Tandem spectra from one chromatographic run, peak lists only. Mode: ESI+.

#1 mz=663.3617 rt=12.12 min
mass/charge,relative abundance
461.239,2
490.268,1
507.269,2
517.265,3
533.254,3
534.260,4
535.271,48
536.271,13
537.276,4
548.273,2
575.301,6
576.303,4
577.318,42
578.318,16
579.321,4
621.307,6
622.311,3
663.354,100

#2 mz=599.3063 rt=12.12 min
mass/charge,relative abundance
159.112,5
165.089,5
197.102,4
254.210,6
264.121,10
264.266,9
337.249,5
338.196,5
474.322,5
557.250,16
558.264,6
578.587,5
581.478,4
593.926,5
596.449,11
596.595,4
597.303,7
597.463,11
599.300,100

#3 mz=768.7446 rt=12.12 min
mass/charge,relative abundance
209.134,5
298.198,4
323.154,5
328.168,5
346.170,5
365.178,3
421.232,4
477.315,3
526.233,5
597.382,4
648.489,5
706.525,4
764.513,5
764.711,5
764.791,6
765.530,7
765.640,5
765.705,9
765.792,6
766.644,3
766.721,19
768.739,100

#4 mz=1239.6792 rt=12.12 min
mass/charge,relative abundance
577.317,100
578.321,45
579.322,7
580.326,3
663.354,77
664.358,35
665.358,7

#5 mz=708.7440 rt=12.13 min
mass/charge,relative abundance
143.085,8
233.083,7
297.094,8
298.104,9
354.160,6
446.351,7
450.166,6
458.382,7
485.497,6
491.197,7
581.309,13
582.327,6
623.358,7
652.487,8
705.456,10
705.711,11
706.369,8
706.468,8
706.519,10
706.578,6
706.720,30
708.737,100

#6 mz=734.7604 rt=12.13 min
mass/charge,relative abundance
261.078,9
279.089,6
393.297,8
474.369,6
475.367,9
500.385,7
517.353,7
561.336,12
562.346,7
577.311,10
666.670,12
727.883,7
730.723,8
731.273,9
731.311,7
731.485,8
731.541,7
731.655,9
731.724,10
732.545,6
732.742,34
734.751,100

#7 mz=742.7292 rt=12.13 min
mass/charge,relative abundance
199.089,7
236.150,8
283.262,7
359.191,7
457.389,7
475.382,6
500.384,6
501.406,8
535.271,20
536.270,14
537.282,8
556.391,8
577.317,74
578.318,48
579.310,8
738.803,6
739.624,8
739.692,12
739.788,7
740.446,6
740.700,54
742.721,100

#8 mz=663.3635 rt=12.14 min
mass/charge,relative abundance
517.261,3
533.254,4
534.261,5
535.272,61
536.275,25
537.277,3
575.302,11
576.306,4
577.319,57
578.322,31
579.324,6
621.308,10
622.310,4
663.356,100

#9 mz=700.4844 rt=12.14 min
mass/charge,relative abundance
184.073,4
218.151,4
228.141,5
246.146,4
247.137,5
256.135,8
257.130,4
274.145,8
292.155,5
293.158,4
302.141,9
303.140,5
320.148,14
321.148,5
528.329,18
529.333,11
588.351,5
589.373,4
640.454,13
640.508,4
641.461,7
700.475,100

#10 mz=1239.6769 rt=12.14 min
mass/charge,relative abundance
577.319,100
577.392,5
578.321,44
579.322,8
580.331,3
663.353,78
664.357,28
665.356,7

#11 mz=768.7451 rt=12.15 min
mass/charge,relative abundance
105.076,5
235.760,5
291.164,5
305.158,4
310.359,5
311.293,4
345.210,7
388.244,6
421.251,16
482.388,4
578.715,6
599.287,7
762.716,5
764.505,4
765.485,9
765.522,8
765.666,8
766.507,8
766.579,6
766.641,5
766.723,28
768.739,100

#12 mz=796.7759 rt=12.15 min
mass/charge,relative abundance
109.101,8
122.099,6
192.116,10
217.103,6
220.147,5
260.164,7
305.093,5
310.086,7
323.112,9
324.109,8
369.297,7
399.177,5
474.487,7
515.367,5
516.270,8
730.691,5
792.741,5
793.514,5
793.751,8
794.623,10
794.751,29
796.769,100

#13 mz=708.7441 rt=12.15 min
mass/charge,relative abundance
139.083,16
173.093,10
189.087,11
205.080,15
210.126,8
220.109,9
244.130,10
261.077,11
265.105,9
279.087,15
297.092,19
298.101,15
347.255,8
350.152,11
368.207,12
409.223,9
583.319,9
705.457,14
705.718,9
706.460,13
706.713,51
708.734,100

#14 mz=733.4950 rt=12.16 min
mass/charge,relative abundance
187.078,29
297.097,29
363.222,27
471.995,23
513.290,27
561.336,60
562.335,26
597.928,23
618.470,26
621.356,37
622.360,26
673.462,51
674.474,23
681.259,30
729.512,32
729.705,23
730.652,26
730.721,100
731.482,34
731.523,49
731.616,33
731.722,30

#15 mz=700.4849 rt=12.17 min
mass/charge,relative abundance
165.050,2
228.137,4
246.148,3
256.134,8
274.144,7
275.142,2
292.152,4
302.138,7
320.149,19
321.153,2
416.203,5
417.211,2
445.257,3
528.329,13
529.332,4
584.395,2
588.348,8
589.350,2
640.455,12
641.456,8
642.455,2
700.476,100

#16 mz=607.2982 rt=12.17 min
mass/charge,relative abundance
122.095,10
151.082,7
179.071,9
225.077,7
381.155,6
433.251,7
492.215,7
493.280,10
503.244,60
504.243,26
505.246,7
521.253,12
523.255,8
533.258,8
563.299,7
564.232,9
565.243,14
575.293,9
604.456,13
605.280,18
605.404,59
607.291,100

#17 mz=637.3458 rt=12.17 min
mass/charge,relative abundance
421.233,8
476.218,12
477.221,6
477.276,6
489.232,6
521.254,14
523.317,5
549.249,44
550.247,10
563.304,20
564.307,15
567.295,4
591.297,23
592.295,11
593.297,9
595.291,15
596.290,4
620.633,4
634.477,7
635.324,7
635.448,14
637.338,100

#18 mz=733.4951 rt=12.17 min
mass/charge,relative abundance
184.072,3
185.076,5
279.095,3
474.380,7
477.259,4
500.389,6
505.403,5
561.340,5
562.353,5
621.370,6
623.370,4
673.473,7
674.469,6
681.258,5
730.016,3
730.592,4
730.722,10
731.478,4
731.520,14
731.665,5
731.726,6
733.487,100

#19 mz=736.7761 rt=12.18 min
mass/charge,relative abundance
181.049,5
236.144,6
279.082,7
337.085,5
449.213,7
450.213,6
474.373,11
500.392,9
561.334,14
562.346,5
604.444,5
621.376,8
622.370,7
673.481,7
732.744,7
733.486,36
733.741,14
734.366,5
734.488,30
734.753,89
735.242,7
736.767,100

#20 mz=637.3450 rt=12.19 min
mass/charge,relative abundance
252.270,6
282.278,8
361.095,5
407.216,5
476.221,6
504.247,5
521.257,15
549.248,40
550.255,12
563.300,20
564.305,8
567.297,7
591.289,15
592.305,7
595.294,14
596.290,6
610.343,6
634.437,7
634.471,7
635.330,5
635.450,18
637.338,100

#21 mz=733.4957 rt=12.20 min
mass/charge,relative abundance
107.089,28
149.092,29
232.116,27
233.088,29
285.985,27
339.127,27
492.331,33
519.372,45
536.181,27
561.339,100
562.342,33
584.379,29
673.476,44
674.474,42
725.031,29
729.999,28
730.526,41
730.717,52
731.230,27
731.476,40
731.534,52
731.727,70

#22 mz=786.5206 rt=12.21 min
mass/charge,relative abundance
184.063,8
226.157,8
272.170,16
282.148,8
300.163,11
301.153,9
346.166,34
347.167,7
554.346,8
594.408,9
614.371,9
616.399,7
666.473,8
674.385,12
675.415,10
726.497,21
727.512,17
728.494,10
783.767,8
784.720,8
784.774,13
786.515,100

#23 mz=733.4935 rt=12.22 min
mass/charge,relative abundance
207.103,9
235.103,8
279.086,9
449.212,12
450.220,8
561.334,28
562.340,11
563.349,9
601.269,7
621.361,13
622.360,7
647.457,7
666.705,7
673.464,20
729.441,7
730.508,11
730.590,7
730.718,14
731.480,13
731.623,8
731.730,15
733.489,100

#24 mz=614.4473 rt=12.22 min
mass/charge,relative abundance
135.079,5
146.120,5
157.105,5
159.114,5
197.136,6
257.187,6
275.200,11
331.184,5
331.278,5
339.201,5
372.183,4
390.188,11
434.482,5
502.316,28
503.308,12
504.305,6
548.282,6
558.375,5
612.436,6
612.534,7
612.654,5
614.441,100

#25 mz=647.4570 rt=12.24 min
mass/charge,relative abundance
252.267,4
264.269,16
265.273,3
282.280,6
297.099,3
311.077,2
423.198,8
424.204,4
489.238,2
517.310,4
535.326,27
536.324,9
537.320,2
549.256,3
563.309,5
591.301,2
632.633,8
633.631,3
644.456,3
645.481,4
645.592,2
647.451,100

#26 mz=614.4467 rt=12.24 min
mass/charge,relative abundance
157.098,2
239.088,4
275.193,3
279.016,2
293.218,2
316.114,3
320.269,2
331.188,4
331.263,2
332.201,2
372.173,4
390.187,11
391.198,4
446.254,4
447.256,3
477.320,4
502.314,18
503.321,9
550.407,2
558.380,2
611.385,3
614.439,100

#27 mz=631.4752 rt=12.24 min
mass/charge,relative abundance
139.087,12
143.085,6
193.100,6
264.277,9
360.330,7
483.373,7
489.154,8
517.363,9
529.363,7
530.356,7
543.413,12
544.411,10
545.434,12
547.381,13
568.216,10
569.217,13
589.418,25
590.431,6
628.270,8
629.275,25
629.466,10
631.469,100

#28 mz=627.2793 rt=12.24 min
mass/charge,relative abundance
133.067,12
161.058,15
163.075,16
179.067,12
181.049,35
189.052,14
191.070,12
207.064,15
208.069,14
235.061,27
247.146,12
253.071,100
254.076,27
271.083,46
383.204,27
517.365,16
543.411,28
567.218,19
585.229,12
589.420,29
609.269,13
627.272,51

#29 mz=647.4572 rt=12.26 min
mass/charge,relative abundance
264.268,11
265.263,2
275.199,3
279.093,2
405.189,3
423.197,6
424.203,3
476.224,4
517.316,2
523.269,2
535.323,16
536.329,6
537.318,3
549.251,5
563.303,3
581.314,2
591.301,6
592.311,3
632.630,8
644.370,2
645.474,3
647.450,100

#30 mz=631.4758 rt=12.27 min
mass/charge,relative abundance
114.054,7
139.087,9
193.098,6
245.126,7
247.144,7
293.295,6
426.347,7
483.350,6
517.174,8
529.365,16
530.362,6
543.416,17
544.424,8
547.383,6
569.208,6
589.420,35
590.422,16
593.302,7
628.460,5
629.269,10
629.475,16
631.467,100

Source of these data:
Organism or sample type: Cyanobacteria
MS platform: maXis
Study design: A crude extract library of field-collected marine cyanobacteria from Panama and the Red Sea, profiled by LC-MS/MS for natural product discovery. Each run is a different field collection, with no designed comparison between groups.
Preparation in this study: Crude extracts of field-collected cyanobacteria analysed by LC-MS/MS on a Bruker maXis instrument.
Material: field-collected marine cyanobacteria crude extract
Method: maXis LC-MS/MS
Project: Marine Cyanobacteria of Panamanian and Red Sea Origin
Repository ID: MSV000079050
